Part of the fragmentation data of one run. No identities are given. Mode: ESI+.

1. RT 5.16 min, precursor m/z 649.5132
88.1111 2
95.0899 1
135.1177 1
185.1268 1
201.1858 1
464.2998 2
562.4032 12
649.5147 100

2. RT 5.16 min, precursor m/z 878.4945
601.5157 100
791.4306 2
791.4585 6
861.5480 17
861.5947 3
878.4977 23

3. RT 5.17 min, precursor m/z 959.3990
59.0635 3
517.4694 15
899.3926 8
899.4793 12
959.3912 100

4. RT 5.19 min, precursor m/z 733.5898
184.0739 51
185.0806 5
675.5407 100
677.3419 2

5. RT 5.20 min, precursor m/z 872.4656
184.0710 14
367.1905 8
452.3410 1
457.2073 10
503.1888 47
544.2212 2
544.2476 2
630.4535 2
687.6272 17
698.5367 2
785.4003 4
785.4418 51
796.6437 4
814.5624 2
872.4774 100

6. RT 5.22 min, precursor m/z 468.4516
59.0657 16
88.1136 5
89.0625 13
89.0766 2
133.0864 32
143.1223 4
177.1138 22
239.1425 5
283.1742 100
451.3498 26
451.3611 14
451.4453 9
468.4515 56

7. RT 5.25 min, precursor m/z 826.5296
149.0226 4
184.0721 18
311.2581 21
313.2732 34
391.2827 5
419.3116 6
436.3373 15
457.1921 4
549.4852 40
567.4800 7
584.5416 4
711.6052 5
726.5759 4
728.5859 7
739.4590 9
746.5791 46
767.4717 5
767.5363 6
768.5298 4
773.5855 4
808.5908 28
826.5287 100

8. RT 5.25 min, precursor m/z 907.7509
444.3781 2
517.4704 100
625.5231 3
627.5502 2
647.4913 3
907.7593 29

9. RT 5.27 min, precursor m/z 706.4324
104.1057 2
125.0009 2
162.9553 1
184.0739 26
185.0805 1
186.0757 1
282.0515 1
407.3290 1
496.3470 2
509.4928 2
523.4961 3
527.4984 1
531.3080 2
543.2938 2
587.3353 1
590.3851 2
591.5599 1
646.3887 2
646.4144 6
647.4836 1
704.1880 1
706.4288 100

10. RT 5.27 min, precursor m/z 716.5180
162.9563 3
184.0737 17
313.2782 2
337.2747 4
455.1791 5
455.2029 3
457.2096 2
572.3684 4
573.4872 100
575.4899 11
590.4567 2
601.5015 7
601.5236 10
608.4645 14
630.4351 7
631.4563 20
657.3682 4
657.3929 11
699.4767 3
699.4957 4
716.5151 80

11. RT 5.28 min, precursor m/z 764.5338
184.0745 3
413.2704 4
575.5016 100
579.5259 8
623.5087 4
706.5364 6
746.5009 3
747.5066 6
747.5392 4

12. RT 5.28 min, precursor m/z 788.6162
184.0725 6
599.5012 7
601.5165 15
602.5220 20
603.5250 100
788.6085 20

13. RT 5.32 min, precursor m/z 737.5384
184.0728 17
185.0759 4
596.4750 10
678.5029 8
679.5076 100
737.5469 56

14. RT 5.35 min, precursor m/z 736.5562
184.0730 19
311.2570 2
595.4729 31
678.5048 100

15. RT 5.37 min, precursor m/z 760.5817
184.0731 20
575.5015 54
619.4702 1
619.5245 2
702.5584 6
760.5802 100

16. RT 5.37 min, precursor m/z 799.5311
113.1336 1
149.0237 11
150.0252 2
167.0332 3
184.0717 1
261.1484 1
279.1605 4
280.1606 2
391.2838 28
392.2879 26
409.3261 1
444.2163 3
503.3083 1
614.5257 5
616.5040 1
650.4313 2
680.4201 2
712.4231 3
739.4600 1
740.4572 1
797.1179 1
799.5317 100

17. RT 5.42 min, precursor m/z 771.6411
184.0730 9
262.2530 5
264.2681 20
474.4691 15
492.4791 51
510.4927 4
573.5388 5
591.5372 5
591.5668 7
630.5062 7
645.4789 12
652.4896 3
654.5321 100
672.5396 70
711.5121 3
711.5409 5
712.4623 3
712.4811 3
735.5135 3
753.6055 29
754.5953 5
771.6494 59

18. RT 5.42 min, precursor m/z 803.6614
184.0734 12
185.0753 2
285.2423 8
301.1407 2
313.2715 3
413.2660 100
509.4921 21
527.5012 18
689.5504 2
706.5792 30
786.5408 13
803.6632 47

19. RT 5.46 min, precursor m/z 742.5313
184.0725 11
287.2391 1
311.2556 2
339.2782 1
341.3054 5
352.3552 14
353.2691 2
559.4821 4
563.4547 2
580.5612 2
599.5016 40
601.5136 7
627.5331 22
682.4007 2
683.3973 15
683.4787 6
707.5150 1
725.4897 4
725.5228 3
725.5674 1
740.1296 1
742.5392 100

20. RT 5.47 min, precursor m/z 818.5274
184.0740 8
336.2884 5
339.2930 2
385.2732 24
434.2692 2
633.5252 4
633.5733 3
633.5938 1
637.5895 2
638.5966 4
655.6003 1
656.5948 2
656.6167 3
675.5539 1
731.4517 5
738.5598 3
738.6059 1
758.4389 1
759.4919 3
760.5853 42
800.6493 2
818.5321 100

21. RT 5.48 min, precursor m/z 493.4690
60.0837 1
61.0897 1
84.0832 3
88.1139 2
100.1136 2
102.1300 34
103.0845 1
103.1333 11
123.1193 4
364.1733 1
410.2091 5
420.2281 5
420.3823 1
420.3990 2
448.3443 2
475.2737 2
476.2982 6
493.4709 100

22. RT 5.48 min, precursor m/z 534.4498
88.1135 79
123.1180 2
143.1163 3
144.1170 2
397.0391 3
439.1365 3
460.4160 4
461.4202 40
517.3433 6
534.4470 100

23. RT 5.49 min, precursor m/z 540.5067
59.0620 84
133.0851 32
327.2000 100
522.4489 38
523.4980 38

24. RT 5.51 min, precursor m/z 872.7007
184.0724 8
611.5350 13
612.5405 100
687.6225 6
785.4470 2
872.7025 77

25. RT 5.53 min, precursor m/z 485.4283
55.0595 1
59.0637 33
88.1098 6
88.1156 3
398.3886 3
412.2756 9
467.3445 7
485.4306 100

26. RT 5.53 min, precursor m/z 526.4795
83.0850 9
89.0618 4
100.1144 41
327.2019 10
413.2598 7
466.1004 5
509.4084 11
526.4822 100

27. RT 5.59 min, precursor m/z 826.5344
146.9803 1
184.0728 1
621.4835 2
627.5291 1
641.5371 2
643.4638 17
739.4842 1
767.4521 19
790.6516 1
808.5903 1
823.8839 1
826.5295 100

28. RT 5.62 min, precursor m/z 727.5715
146.9812 1
184.0728 32
544.4403 3
599.5026 1
601.5173 1
668.4351 6
668.4907 1
709.5646 2
710.5826 1
725.1914 1
725.2541 1
727.5677 100

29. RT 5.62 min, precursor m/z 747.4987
184.0733 12
282.2903 1
308.2874 1
309.2898 2
339.2875 2
340.2899 2
465.3463 3
495.3036 1
519.4938 1
520.4937 1
562.5208 5
576.5037 2
599.4965 1
604.5304 1
606.5397 2
621.4827 7
689.5543 4
729.5595 1
729.5874 1
745.0866 1
745.2144 2
747.4991 100

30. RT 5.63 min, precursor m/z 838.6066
184.0725 6
561.5241 4
578.5209 3
579.5312 3
651.5350 5
652.5391 9
653.5442 100
695.5001 5
696.5075 11
697.5082 87
758.6121 4
780.5515 37

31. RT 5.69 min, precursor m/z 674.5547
228.2319 3
266.2825 3
284.2948 9
302.3003 2
476.4791 4
494.4895 65
512.4993 100
576.5000 6
639.5216 3
674.5509 61

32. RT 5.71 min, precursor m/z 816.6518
184.0724 16
185.0791 1
262.2538 2
280.2676 1
356.3567 1
588.5734 3
600.5672 5
603.5360 2
618.5283 1
618.5770 6
620.5874 1
627.5320 12
631.5615 2
636.5892 14
654.5986 6
736.5935 1
758.5598 4
798.5718 1
798.6373 32
799.5266 1
799.5633 1
816.6547 100

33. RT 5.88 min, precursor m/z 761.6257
184.0732 42
185.0761 3
703.5737 100

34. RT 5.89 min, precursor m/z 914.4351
637.5548 4
673.2394 2
729.5759 10
751.2941 6
791.3214 3
869.3718 100
914.4263 81

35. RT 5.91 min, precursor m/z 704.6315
86.0987 4
125.0007 12
166.0632 2
184.0735 100
184.8570 4
184.9628 6
185.0756 44
686.5664 20
702.3307 9

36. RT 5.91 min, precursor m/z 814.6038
184.0738 8
627.5355 4
628.5367 6
629.5477 100
673.5173 10
756.5533 30

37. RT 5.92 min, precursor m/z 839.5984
653.5486 12
654.5519 100
697.5173 7
698.5204 90
781.5532 4

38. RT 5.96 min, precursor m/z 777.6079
591.5330 16
592.5353 100
636.5045 3

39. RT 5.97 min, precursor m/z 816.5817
184.0728 14
264.2668 7
618.5220 11
627.5320 3
629.5466 15
630.5506 22
631.5541 100
636.5331 18
654.5397 2
654.5988 3
673.5170 2
674.5168 4
675.5221 32
798.5845 52

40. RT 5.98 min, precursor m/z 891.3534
613.5502 2
614.5554 11
630.5481 2
631.5554 7
705.5795 13
706.5829 100
874.5857 6
891.3518 98

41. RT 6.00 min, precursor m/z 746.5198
184.0736 11
185.0763 2
264.2685 2
310.2743 6
311.2582 6
339.2892 36
359.2577 2
361.2754 2
362.2448 19
385.2733 42
386.2443 1
388.2618 1
408.2511 3
436.2747 2
506.2861 1
508.2823 3
549.4785 3
561.5194 4
605.4935 16
728.5076 3
744.1403 1
746.5231 100

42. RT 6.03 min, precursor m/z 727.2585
184.0739 11
262.2550 20
263.2592 18
264.2629 9
339.2900 11
340.2955 12
388.2684 13
389.2674 17
517.5247 5
529.5153 16
544.4982 15
546.5178 14
547.4726 6
547.5242 38
565.5393 9
585.4866 15
586.4904 100
629.5499 7
668.4885 25
706.5290 21
708.5728 14
709.5752 90

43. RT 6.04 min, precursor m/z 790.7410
184.0733 66
369.3514 65
404.3882 25
603.5327 6
604.5352 8
605.5415 58
649.5167 100
707.5387 6
732.5510 66

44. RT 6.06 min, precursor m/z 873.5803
184.0730 14
613.5537 100
688.6315 2
815.5749 2
873.5839 38

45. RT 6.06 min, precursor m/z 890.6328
613.5533 29
705.5797 100
832.5834 2
873.5819 10

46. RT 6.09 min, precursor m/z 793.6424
184.0732 15
652.5192 6
706.5370 100
735.5587 5
776.5391 2

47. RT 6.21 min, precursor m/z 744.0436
184.0734 100
185.0742 7
262.2535 6
313.2733 8
546.5268 13
547.4760 14
564.5321 18
571.4735 5
582.5461 17
602.5193 5
603.5314 14
628.5390 9
629.5460 6
695.4784 4
708.5767 22
709.5781 9
725.5698 7
726.5858 42
727.5875 6
732.5540 36
733.5526 35
744.0359 22

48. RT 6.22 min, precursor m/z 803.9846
102.0549 5
184.0722 100
265.2591 7
339.2887 13
520.3016 20
520.3195 6
587.5212 8
587.5524 24
605.6003 15
618.5445 28
618.5707 16
623.5856 12
716.5480 5
758.5728 10
782.5767 12
783.5334 5
783.5595 9
783.5947 7
784.5853 7
785.6495 5
786.5433 16
786.5698 9

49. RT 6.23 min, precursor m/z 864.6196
184.0732 10
604.6035 3
622.6096 5
679.5637 28
733.5553 2
766.6402 3
784.6626 4
806.5670 100

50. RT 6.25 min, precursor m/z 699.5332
135.1186 3
290.2831 2
291.2890 3
309.2428 27
310.2465 24
311.2577 100
312.2620 88
313.2750 4
314.2776 3
337.2766 4
338.2809 2
388.2615 51
389.2644 53
390.2774 14
391.2822 17
434.2652 6
435.2708 7
557.4958 7
558.4954 75
681.5025 8
697.2914 4

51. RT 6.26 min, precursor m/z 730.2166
125.0020 3
184.0736 100
185.0771 10
308.2956 40
310.3131 4
532.4857 4
532.5200 3
550.5160 7
589.5417 3
604.5398 4
711.5746 5
712.5765 20
728.5286 2

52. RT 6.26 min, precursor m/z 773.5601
171.1149 3
184.0729 4
290.2871 3
291.2937 3
339.2908 16
340.2925 18
384.2592 3
385.2738 73
386.2781 100
388.2618 47
389.2633 36
390.2715 3
508.2842 5
509.2926 7
606.5542 3
630.5510 3
631.5125 3
632.5099 49
755.5245 6

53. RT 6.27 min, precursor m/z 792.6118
184.0740 2
605.5500 20
606.5536 28
607.5555 100
651.5255 8

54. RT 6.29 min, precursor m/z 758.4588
86.0979 4
125.0002 10
166.0630 2
184.0731 100
184.8571 4
184.9614 6
185.1676 4
494.3229 3
496.3382 4
502.3286 2
575.5026 3
756.1486 20

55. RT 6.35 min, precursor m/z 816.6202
184.0745 8
631.5643 100
675.5339 6
758.5681 53

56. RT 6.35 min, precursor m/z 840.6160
184.0739 7
655.5639 92
699.5325 100
782.5665 59

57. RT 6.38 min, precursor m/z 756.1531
184.0734 72
250.2503 5
262.2522 13
276.2709 3
546.5100 4
558.5224 28
560.5372 4
576.5353 28
599.4982 3
601.5215 6
697.4691 5
711.4193 5
731.6143 7
732.5139 3
732.5486 8
735.5540 3
738.5840 100
753.6047 7
754.1918 2
754.5304 18
754.5644 3

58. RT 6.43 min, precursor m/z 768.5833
184.0727 5
339.2894 4
340.2930 5
341.2951 3
625.5180 11
626.5208 19
627.5236 100

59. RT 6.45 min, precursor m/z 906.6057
220.0380 1
304.0801 2
603.5338 52
628.6040 3
646.6137 3
808.6660 11
822.5590 13
826.6754 4
852.5792 1
870.5828 6
888.5983 10
906.6064 100

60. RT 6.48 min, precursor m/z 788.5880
184.0733 39
185.0763 5
186.0783 5
603.5336 100
647.4940 8
745.4761 3
786.0903 2

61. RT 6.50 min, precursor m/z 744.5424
252.2690 8
264.2684 27
282.2792 6
300.2900 4
534.5228 17
546.5220 61
548.5385 11
564.5326 77
582.5443 9
601.5165 6
602.5208 10
603.5234 61
726.5843 100

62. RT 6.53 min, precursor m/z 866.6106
184.0744 4
395.3500 2
681.5796 100
768.6601 5
808.5765 44

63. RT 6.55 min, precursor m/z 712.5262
135.1171 1
251.2329 1
265.2672 1
276.2637 1
290.2860 1
323.2610 2
325.2726 29
337.2724 11
339.2877 5
374.2437 2
376.2588 6
388.2599 16
390.2747 1
448.2816 2
462.2967 1
571.5050 17
694.5140 2
710.2810 1
712.5229 100

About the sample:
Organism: Mus musculus
Material: sciatic nerve
Enos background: +/+
Health: diabetic
Genotype: db/db
Dataset: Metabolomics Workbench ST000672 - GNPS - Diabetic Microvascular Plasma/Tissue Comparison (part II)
